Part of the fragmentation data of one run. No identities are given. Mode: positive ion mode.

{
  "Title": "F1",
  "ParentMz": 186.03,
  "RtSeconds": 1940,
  "peaks": [[163.0186,100],[181.0292,98],[88.0224,23],[139.0186,4],[130.9389,4],[83.0863,2]]
}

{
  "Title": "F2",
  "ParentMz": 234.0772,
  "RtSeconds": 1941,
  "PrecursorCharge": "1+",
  "peaks": [[234.0775,100],[144.9936,86],[128.9539,26],[112.0740,24],[205.1224,7],[176.7818,4],[149.0605,4],[210.9212,4],[179.1074,4],[94.0252,3],[51.0560,3]]
}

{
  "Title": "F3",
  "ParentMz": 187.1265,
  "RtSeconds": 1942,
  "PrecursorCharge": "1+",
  "peaks": [[187.1269,100],[88.0225,98],[163.0187,37],[181.0292,35],[83.0865,15],[164.0220,7],[182.0328,6],[105.0490,5],[130.9391,5],[142.0688,3],[139.0191,2],[128.9540,2]]
}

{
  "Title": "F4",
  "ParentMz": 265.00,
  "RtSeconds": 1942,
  "peaks": [[241.9882,100],[223.9773,44],[256.0042,33]]
}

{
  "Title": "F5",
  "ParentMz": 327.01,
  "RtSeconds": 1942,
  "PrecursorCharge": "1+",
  "peaks": [[98.9851,100],[174.9928,55],[251.0005,19],[314.3431,3],[309.2633,3],[94.1077,2],[86.0332,2],[148.1288,2]]
}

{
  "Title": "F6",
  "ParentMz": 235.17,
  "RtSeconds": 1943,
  "peaks": [[235.1700,100],[128.9541,16],[144.9937,10],[179.1075,3],[212.8608,2],[135.0524,2]]
}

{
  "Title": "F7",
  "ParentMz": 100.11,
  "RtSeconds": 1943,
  "peaks": [[83.0864,100],[56.9660,47],[55.0553,40],[100.1128,28],[59.0615,27],[71.9529,12],[58.9621,6],[55.0493,6],[60.9927,6],[76.9942,6],[72.0456,5],[52.9259,5],[64.9065,5]]
}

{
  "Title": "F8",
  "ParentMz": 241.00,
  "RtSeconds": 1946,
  "peaks": [[213.9929,100],[232.0032,92],[223.9779,62],[181.8858,10],[157.1312,10],[54.9510,9]]
}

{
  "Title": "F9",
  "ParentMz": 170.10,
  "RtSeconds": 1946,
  "peaks": [[170.0971,100],[89.0719,60],[72.0455,22],[83.0863,6],[114.9622,2]]
}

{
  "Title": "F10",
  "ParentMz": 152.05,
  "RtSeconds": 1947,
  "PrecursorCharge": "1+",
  "peaks": [[152.0479,100],[59.0741,18],[58.0662,11],[125.0280,1]]
}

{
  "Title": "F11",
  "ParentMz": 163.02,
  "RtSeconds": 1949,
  "peaks": [[163.0188,100],[105.0344,29],[139.0187,13],[128.8857,3],[56.8998,3],[56.9767,3]]
}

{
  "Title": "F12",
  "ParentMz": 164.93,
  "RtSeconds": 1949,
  "peaks": [[164.9308,100],[142.0356,76],[119.0197,28],[160.0463,12],[62.9827,9],[137.0303,7],[123.0447,5],[94.0321,5]]
}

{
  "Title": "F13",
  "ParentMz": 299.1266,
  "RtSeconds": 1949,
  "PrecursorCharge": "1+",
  "peaks": [[187.0017,100],[130.9391,50],[243.0643,21],[114.9626,4],[96.0762,4],[130.8703,4],[109.0612,4],[84.9129,4],[57.0710,3]]
}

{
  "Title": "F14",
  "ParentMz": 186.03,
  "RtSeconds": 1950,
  "peaks": [[181.0294,100],[163.0187,95],[88.0225,26],[139.0187,5],[83.0863,4],[182.0330,3],[130.9384,3]]
}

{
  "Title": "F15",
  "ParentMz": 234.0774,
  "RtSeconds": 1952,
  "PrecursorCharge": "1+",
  "peaks": [[144.9935,100],[234.0776,96],[112.0743,37],[128.9543,23],[88.0227,6],[58.0581,3]]
}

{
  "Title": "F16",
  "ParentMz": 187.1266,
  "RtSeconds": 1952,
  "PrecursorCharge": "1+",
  "peaks": [[88.0225,100],[187.1271,92],[163.0187,42],[181.0293,37],[83.0866,15],[182.0326,7],[164.0223,7],[130.9392,6],[128.9548,3],[139.0186,3],[142.0690,2]]
}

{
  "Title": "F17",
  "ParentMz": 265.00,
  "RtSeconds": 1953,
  "peaks": [[241.9882,100],[223.9774,43],[256.0043,35]]
}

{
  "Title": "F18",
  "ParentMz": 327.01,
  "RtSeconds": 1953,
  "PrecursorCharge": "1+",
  "peaks": [[98.9850,100],[174.9926,43],[251.0005,18],[312.1568,3],[248.9744,3]]
}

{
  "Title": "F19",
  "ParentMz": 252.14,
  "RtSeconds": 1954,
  "peaks": [[98.9851,100],[104.1078,66],[241.9881,33],[132.1021,7],[174.9920,6],[176.9892,6],[245.8313,4],[179.9093,4],[59.0505,4],[242.0092,4],[84.9848,3],[96.8905,3]]
}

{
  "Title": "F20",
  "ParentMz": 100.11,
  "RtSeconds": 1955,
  "peaks": [[83.0865,100],[55.0553,51],[56.9659,44],[59.0615,40],[71.9529,32],[100.1132,18],[88.0984,7]]
}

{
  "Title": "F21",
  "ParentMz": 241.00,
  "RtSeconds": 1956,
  "peaks": [[232.0047,100],[213.9930,98],[223.9779,64],[191.1723,13],[79.8809,11],[65.0169,10]]
}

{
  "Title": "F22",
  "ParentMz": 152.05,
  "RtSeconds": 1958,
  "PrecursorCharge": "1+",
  "peaks": [[152.0478,100],[59.0741,19],[58.0663,11],[111.0814,1]]
}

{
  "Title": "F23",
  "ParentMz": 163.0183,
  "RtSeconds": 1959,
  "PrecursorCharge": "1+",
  "peaks": [[163.0189,100],[105.0344,41],[139.0190,14],[121.0083,5]]
}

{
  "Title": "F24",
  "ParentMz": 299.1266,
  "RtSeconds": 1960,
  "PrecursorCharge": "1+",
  "peaks": [[187.0020,100],[130.9390,56],[243.0649,15],[153.0142,7],[165.8214,5],[132.9413,5],[170.1920,4],[183.8536,4],[94.1016,3]]
}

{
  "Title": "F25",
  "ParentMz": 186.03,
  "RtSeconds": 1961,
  "peaks": [[163.0188,100],[181.0294,96],[88.0225,22],[139.0186,4],[182.0330,3],[83.0865,3],[145.0085,2]]
}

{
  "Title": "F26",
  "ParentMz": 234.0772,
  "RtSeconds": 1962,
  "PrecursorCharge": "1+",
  "peaks": [[234.0775,100],[144.9936,96],[112.0740,23],[128.9541,22],[149.0609,5],[115.9062,4],[84.0568,3]]
}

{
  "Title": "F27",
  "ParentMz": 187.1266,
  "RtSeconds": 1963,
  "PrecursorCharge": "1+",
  "peaks": [[88.0225,100],[187.1270,86],[163.0187,39],[181.0294,36],[83.0865,12],[182.0327,8],[164.0220,8],[130.9391,6],[142.0693,5],[105.0488,2]]
}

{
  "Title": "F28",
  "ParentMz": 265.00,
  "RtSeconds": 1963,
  "peaks": [[241.9883,100],[223.9777,40],[256.0042,27]]
}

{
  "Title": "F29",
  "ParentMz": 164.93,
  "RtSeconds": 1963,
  "peaks": [[164.9309,100],[142.0356,87],[119.0197,31],[62.9828,11],[160.0466,9]]
}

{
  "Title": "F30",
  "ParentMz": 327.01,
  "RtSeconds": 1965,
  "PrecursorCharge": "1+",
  "peaks": [[98.9850,100],[174.9930,47],[251.0009,13],[220.1409,3],[272.3066,2]]
}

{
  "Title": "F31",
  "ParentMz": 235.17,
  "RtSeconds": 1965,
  "peaks": [[235.1701,100],[128.9542,14],[144.9937,14],[179.1075,6],[112.0742,2],[212.8875,2],[57.0709,2],[145.9952,1],[67.9892,1],[143.9883,1]]
}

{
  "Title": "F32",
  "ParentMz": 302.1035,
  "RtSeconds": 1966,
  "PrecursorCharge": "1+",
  "peaks": [[302.1043,100],[144.9936,60],[113.0608,24],[180.0994,11],[268.0949,6],[54.0161,5]]
}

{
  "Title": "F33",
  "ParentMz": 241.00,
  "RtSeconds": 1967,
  "peaks": [[232.0036,100],[213.9928,98],[223.9779,65],[167.8989,13]]
}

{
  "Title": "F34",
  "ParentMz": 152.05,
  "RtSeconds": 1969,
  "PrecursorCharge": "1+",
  "peaks": [[152.0479,100],[59.0741,19],[58.0662,13],[58.8937,1],[55.0675,1]]
}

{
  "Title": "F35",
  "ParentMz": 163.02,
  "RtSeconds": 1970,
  "peaks": [[163.0189,100],[105.0343,29],[139.0188,8],[121.0082,5],[136.9503,5],[118.0489,4],[65.0770,3]]
}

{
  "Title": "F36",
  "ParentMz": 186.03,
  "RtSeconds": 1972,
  "peaks": [[181.0294,100],[163.0187,95],[88.0224,24],[139.0189,4],[121.0081,2],[164.0229,2],[130.9391,2]]
}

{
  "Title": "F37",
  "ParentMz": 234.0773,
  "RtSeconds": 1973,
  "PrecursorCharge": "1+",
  "peaks": [[234.0775,100],[144.9936,81],[128.9543,22],[112.0737,22],[205.1231,5],[149.0604,5],[228.0774,3],[113.0011,3],[231.1170,3]]
}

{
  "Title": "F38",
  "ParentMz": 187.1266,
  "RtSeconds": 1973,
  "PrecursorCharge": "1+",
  "peaks": [[187.1270,100],[88.0225,87],[181.0294,40],[163.0188,36],[83.0866,15],[164.0221,6],[182.0332,6],[142.0687,6],[130.9391,3],[139.0188,3],[128.9537,2],[105.0489,2]]
}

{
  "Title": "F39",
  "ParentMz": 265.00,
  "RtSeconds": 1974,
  "peaks": [[241.9884,100],[223.9775,43],[256.0041,30]]
}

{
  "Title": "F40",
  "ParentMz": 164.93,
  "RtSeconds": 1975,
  "peaks": [[164.9305,100],[142.0354,84],[119.0198,25],[62.9828,11],[160.0466,8],[137.0309,8],[125.1061,6],[84.0576,5]]
}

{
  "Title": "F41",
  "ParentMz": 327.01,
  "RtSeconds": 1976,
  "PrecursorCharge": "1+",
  "peaks": [[98.9850,100],[174.9929,56],[251.0007,18],[128.9539,3],[66.0556,3],[133.0174,2],[55.9329,2]]
}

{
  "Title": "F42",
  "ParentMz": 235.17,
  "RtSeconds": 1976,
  "peaks": [[235.1702,100],[144.9939,14],[128.9543,10],[179.1078,6],[112.0743,3],[225.7891,2],[57.0709,2],[88.0222,2],[158.0809,1],[81.9214,1],[57.9871,1]]
}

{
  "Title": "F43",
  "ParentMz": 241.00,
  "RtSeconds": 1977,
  "peaks": [[213.9937,100],[232.0043,75],[223.9782,51],[209.1278,12],[139.1337,12],[73.9681,10],[75.8812,9]]
}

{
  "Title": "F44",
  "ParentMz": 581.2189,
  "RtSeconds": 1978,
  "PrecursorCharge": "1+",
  "peaks": [[302.1040,100],[581.2191,37],[144.9935,26],[180.1001,7],[458.9499,5]]
}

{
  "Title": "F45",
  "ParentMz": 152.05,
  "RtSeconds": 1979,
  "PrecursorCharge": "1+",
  "peaks": [[152.0479,100],[59.0742,15],[58.0663,13],[121.9008,1],[89.0610,1]]
}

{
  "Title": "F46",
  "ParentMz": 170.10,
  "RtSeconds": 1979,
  "peaks": [[170.0971,100],[89.0719,57],[72.0456,24],[114.9621,3],[83.0867,3],[92.0503,2],[93.0582,2],[107.9718,2],[128.9131,1],[56.9743,1]]
}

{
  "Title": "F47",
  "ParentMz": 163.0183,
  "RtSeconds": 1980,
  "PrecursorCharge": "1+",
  "peaks": [[163.0188,100],[105.0343,31],[139.0190,7],[121.0083,4],[69.0143,2]]
}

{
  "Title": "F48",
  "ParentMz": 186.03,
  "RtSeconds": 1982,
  "peaks": [[163.0187,100],[181.0293,88],[88.0224,22],[139.0189,5],[182.0325,4],[164.0222,3],[130.9389,3]]
}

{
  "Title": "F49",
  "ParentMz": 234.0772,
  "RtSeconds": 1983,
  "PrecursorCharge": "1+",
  "peaks": [[234.0776,100],[144.9934,84],[128.9540,20],[112.0740,20],[200.0056,3],[199.8236,3],[88.0146,3]]
}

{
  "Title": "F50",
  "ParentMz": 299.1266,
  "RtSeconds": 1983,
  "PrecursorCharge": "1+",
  "peaks": [[187.0020,100],[130.9389,57],[243.0639,19],[153.0140,6],[57.0709,4],[282.8372,4],[263.9971,4],[131.9628,4],[62.0043,3],[61.0253,3],[70.0441,3]]
}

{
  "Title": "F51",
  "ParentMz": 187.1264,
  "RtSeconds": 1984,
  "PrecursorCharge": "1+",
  "peaks": [[187.1268,100],[88.0224,93],[163.0187,36],[181.0293,32],[83.0865,15],[164.0224,9],[182.0331,7],[105.0486,5],[130.9391,3],[142.0688,3],[57.0709,2]]
}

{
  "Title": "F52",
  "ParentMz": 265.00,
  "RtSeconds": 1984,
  "peaks": [[241.9880,100],[223.9773,45],[256.0041,32],[237.9926,3]]
}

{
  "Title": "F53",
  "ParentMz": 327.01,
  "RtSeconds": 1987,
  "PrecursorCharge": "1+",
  "peaks": [[98.9850,100],[174.9928,49],[251.0013,15],[173.9236,3],[235.7674,3],[169.0627,3]]
}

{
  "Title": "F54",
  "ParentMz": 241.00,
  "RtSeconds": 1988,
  "peaks": [[232.0051,100],[213.9940,97],[223.9781,63],[180.9796,12]]
}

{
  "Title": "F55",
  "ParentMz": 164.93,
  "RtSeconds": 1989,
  "peaks": [[142.0356,100],[164.9307,81],[119.0199,30],[160.0460,12],[62.9830,11],[112.9414,7],[162.9441,7],[138.8641,6],[72.0450,5]]
}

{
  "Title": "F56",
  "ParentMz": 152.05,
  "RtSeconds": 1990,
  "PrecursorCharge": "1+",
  "peaks": [[152.0478,100],[59.0740,20],[58.0662,13],[146.9503,1],[71.8987,1]]
}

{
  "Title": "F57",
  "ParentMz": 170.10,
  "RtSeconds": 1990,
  "peaks": [[170.0971,100],[89.0718,51],[72.0455,25],[83.0866,3],[92.0503,2]]
}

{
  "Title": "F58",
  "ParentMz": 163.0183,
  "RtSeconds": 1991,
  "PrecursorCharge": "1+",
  "peaks": [[163.0188,100],[105.0344,36],[139.0191,14],[79.9195,3],[58.9483,3],[68.0429,3]]
}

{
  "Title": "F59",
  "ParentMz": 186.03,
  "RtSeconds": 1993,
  "peaks": [[181.0294,100],[163.0187,90],[88.0225,21],[139.0189,4],[83.0865,3]]
}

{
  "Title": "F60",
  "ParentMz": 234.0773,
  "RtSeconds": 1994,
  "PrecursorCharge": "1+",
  "peaks": [[234.0779,100],[144.9936,88],[112.0744,25],[128.9542,20],[149.0600,5],[88.0226,4],[179.1078,4],[222.0724,4]]
}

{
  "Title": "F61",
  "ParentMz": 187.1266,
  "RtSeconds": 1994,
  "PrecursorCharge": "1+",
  "peaks": [[88.0225,100],[187.1270,98],[181.0293,41],[163.0188,39],[83.0866,12],[164.0224,8],[130.9391,7],[182.0325,5],[142.0689,3],[139.0186,3],[105.0487,3]]
}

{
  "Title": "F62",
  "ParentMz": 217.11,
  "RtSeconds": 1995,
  "peaks": [[217.1074,100],[173.0815,69],[155.0706,49],[111.0451,27],[144.9940,27],[158.0937,7],[129.0546,7],[80.9693,5],[57.9399,5],[57.0780,5]]
}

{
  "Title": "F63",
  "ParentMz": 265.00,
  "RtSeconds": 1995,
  "peaks": [[241.9884,100],[223.9779,42],[256.0042,35],[241.9639,4]]
}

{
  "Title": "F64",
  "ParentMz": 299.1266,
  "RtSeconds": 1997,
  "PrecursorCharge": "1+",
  "peaks": [[187.0020,100],[130.9389,49],[243.0647,16],[153.0142,9],[111.0229,4],[145.8965,4],[67.0951,4],[259.0711,4],[86.9753,4],[85.0850,3]]
}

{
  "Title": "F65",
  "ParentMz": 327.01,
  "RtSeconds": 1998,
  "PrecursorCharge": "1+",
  "peaks": [[98.9850,100],[174.9929,51],[251.0009,19],[179.9749,3],[169.0686,3],[164.0323,3]]
}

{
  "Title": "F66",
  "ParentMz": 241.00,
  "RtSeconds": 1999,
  "peaks": [[213.9935,100],[232.0043,94],[223.9780,66],[212.8641,18],[70.0744,16],[114.9981,15],[54.9444,13],[60.0454,13],[58.0250,12]]
}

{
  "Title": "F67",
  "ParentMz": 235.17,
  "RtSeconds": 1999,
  "peaks": [[235.1699,100],[144.9934,11],[128.9540,11],[179.1071,2],[112.0741,2],[120.0467,1],[57.0709,1]]
}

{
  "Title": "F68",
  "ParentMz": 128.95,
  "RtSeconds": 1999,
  "peaks": [[62.9828,100],[86.0974,23],[55.0553,21],[89.9776,13]]
}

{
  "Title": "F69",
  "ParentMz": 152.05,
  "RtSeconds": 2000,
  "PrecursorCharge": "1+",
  "peaks": [[152.0477,100],[59.0741,18],[58.0662,11],[116.0836,1],[76.9424,1]]
}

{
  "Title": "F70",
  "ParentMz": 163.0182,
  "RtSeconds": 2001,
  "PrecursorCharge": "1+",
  "peaks": [[163.0188,100],[105.0341,38],[139.0186,15],[121.0084,4],[91.0038,3]]
}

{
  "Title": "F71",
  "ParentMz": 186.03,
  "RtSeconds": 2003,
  "peaks": [[163.0187,100],[181.0293,95],[88.0224,24],[83.0865,4],[130.9391,2],[164.0220,2]]
}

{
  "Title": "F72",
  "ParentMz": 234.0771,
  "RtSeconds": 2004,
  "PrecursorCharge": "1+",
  "peaks": [[234.0768,100],[144.9935,84],[112.0739,25],[128.9538,19],[88.0224,7],[179.1071,7],[221.7662,5],[170.0780,5],[123.1549,4],[53.0621,4]]
}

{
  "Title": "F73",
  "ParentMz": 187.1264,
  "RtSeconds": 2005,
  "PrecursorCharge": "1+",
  "peaks": [[187.1269,100],[88.0224,93],[181.0292,39],[163.0187,32],[83.0865,12],[164.0223,7],[182.0327,4],[130.9391,3],[142.0684,3]]
}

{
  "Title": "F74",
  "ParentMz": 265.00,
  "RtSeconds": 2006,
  "peaks": [[241.9883,100],[223.9774,41],[256.0043,29],[212.8758,3],[251.8094,2]]
}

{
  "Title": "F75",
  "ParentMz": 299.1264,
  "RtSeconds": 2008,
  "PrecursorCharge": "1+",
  "peaks": [[187.0018,100],[130.9390,33],[243.0638,14],[153.0135,14],[148.1340,3]]
}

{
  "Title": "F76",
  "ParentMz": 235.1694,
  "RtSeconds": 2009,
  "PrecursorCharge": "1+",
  "peaks": [[235.1700,100],[128.9538,14],[179.1073,11],[144.9937,8],[212.8564,2],[137.8246,2],[57.0713,2],[217.0854,2]]
}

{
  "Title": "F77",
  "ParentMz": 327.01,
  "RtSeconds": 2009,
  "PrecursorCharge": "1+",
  "peaks": [[98.9850,100],[174.9928,43],[251.0005,23],[130.9072,3],[327.0092,3],[128.9532,3],[97.0742,3],[190.0239,3],[83.8838,3],[68.9908,2],[93.0515,2],[57.9554,2]]
}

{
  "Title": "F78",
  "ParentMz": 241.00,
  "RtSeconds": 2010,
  "peaks": [[213.9933,100],[232.0039,73],[223.9770,44],[238.0854,13],[162.1303,11],[76.8948,10],[61.9439,9]]
}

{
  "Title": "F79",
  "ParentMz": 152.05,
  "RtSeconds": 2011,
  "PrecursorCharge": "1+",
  "peaks": [[152.0478,100],[59.0741,18],[58.0662,13],[121.1205,1]]
}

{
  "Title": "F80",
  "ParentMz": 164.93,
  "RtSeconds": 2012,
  "peaks": [[164.9308,100],[142.0352,88],[119.0196,33],[160.0465,14],[62.9828,9],[52.0777,5]]
}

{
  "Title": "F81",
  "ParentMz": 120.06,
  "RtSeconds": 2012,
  "peaks": [[120.0563,100],[91.0547,4],[84.9624,3]]
}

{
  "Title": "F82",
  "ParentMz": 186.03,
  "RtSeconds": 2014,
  "peaks": [[181.0293,100],[163.0187,90],[88.0225,25],[139.0186,3],[83.0862,3],[182.0327,2]]
}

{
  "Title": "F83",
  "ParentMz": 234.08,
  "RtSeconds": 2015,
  "peaks": [[234.0774,100],[144.9935,79],[128.9543,38],[112.0742,17],[149.0604,9],[205.1228,8],[88.0224,8],[179.1067,6],[188.0200,5],[67.0028,4]]
}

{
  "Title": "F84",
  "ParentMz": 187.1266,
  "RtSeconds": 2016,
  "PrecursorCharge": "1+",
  "peaks": [[88.0225,100],[187.1270,100],[181.0294,37],[163.0186,36],[83.0863,13],[182.0326,7],[130.9390,7],[164.0221,6],[142.0691,3],[128.9543,2]]
}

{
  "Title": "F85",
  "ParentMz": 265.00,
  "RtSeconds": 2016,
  "peaks": [[241.9883,100],[223.9776,47],[256.0040,27],[144.9964,2]]
}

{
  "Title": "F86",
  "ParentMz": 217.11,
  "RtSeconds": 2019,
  "peaks": [[217.1077,100],[173.0813,80],[155.0704,78],[111.0446,50],[144.9937,8],[111.0385,8],[58.9655,5]]
}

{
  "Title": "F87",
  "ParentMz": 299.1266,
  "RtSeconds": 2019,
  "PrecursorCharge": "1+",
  "peaks": [[187.0016,100],[130.9391,46],[243.0649,16],[167.9110,4],[153.0138,4],[181.0339,4],[109.9824,4]]
}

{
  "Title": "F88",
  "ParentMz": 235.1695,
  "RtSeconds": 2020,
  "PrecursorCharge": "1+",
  "peaks": [[235.1699,100],[128.9540,13],[179.1066,7],[144.9935,4],[57.0710,2],[163.9923,2],[216.8762,2],[58.8885,2],[75.0656,2],[100.0892,2]]
}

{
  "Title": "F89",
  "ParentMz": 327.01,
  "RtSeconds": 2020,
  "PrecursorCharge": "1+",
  "peaks": [[98.9850,100],[174.9931,50],[251.0006,16],[319.8332,3],[212.8701,3],[257.7593,2],[137.0542,2]]
}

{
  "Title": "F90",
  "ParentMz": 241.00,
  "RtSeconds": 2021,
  "peaks": [[213.9935,100],[232.0039,52],[223.9776,51],[217.2426,10],[84.8727,10],[101.8925,10]]
}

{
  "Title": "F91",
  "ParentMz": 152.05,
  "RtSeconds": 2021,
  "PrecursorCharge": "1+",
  "peaks": [[152.0478,100],[59.0741,18],[58.0662,11],[87.0000,1],[75.9824,1]]
}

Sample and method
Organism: Rhodospirillales_bacterium
Instrument: Q Exactive
Preparation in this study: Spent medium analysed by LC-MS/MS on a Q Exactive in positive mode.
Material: spent medium
Strain: URHD0017
Treatment: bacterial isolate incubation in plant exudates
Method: Q Exactive, positive mode, LC-MS/MS
Title: Avena isolates exudates uptake
MassIVE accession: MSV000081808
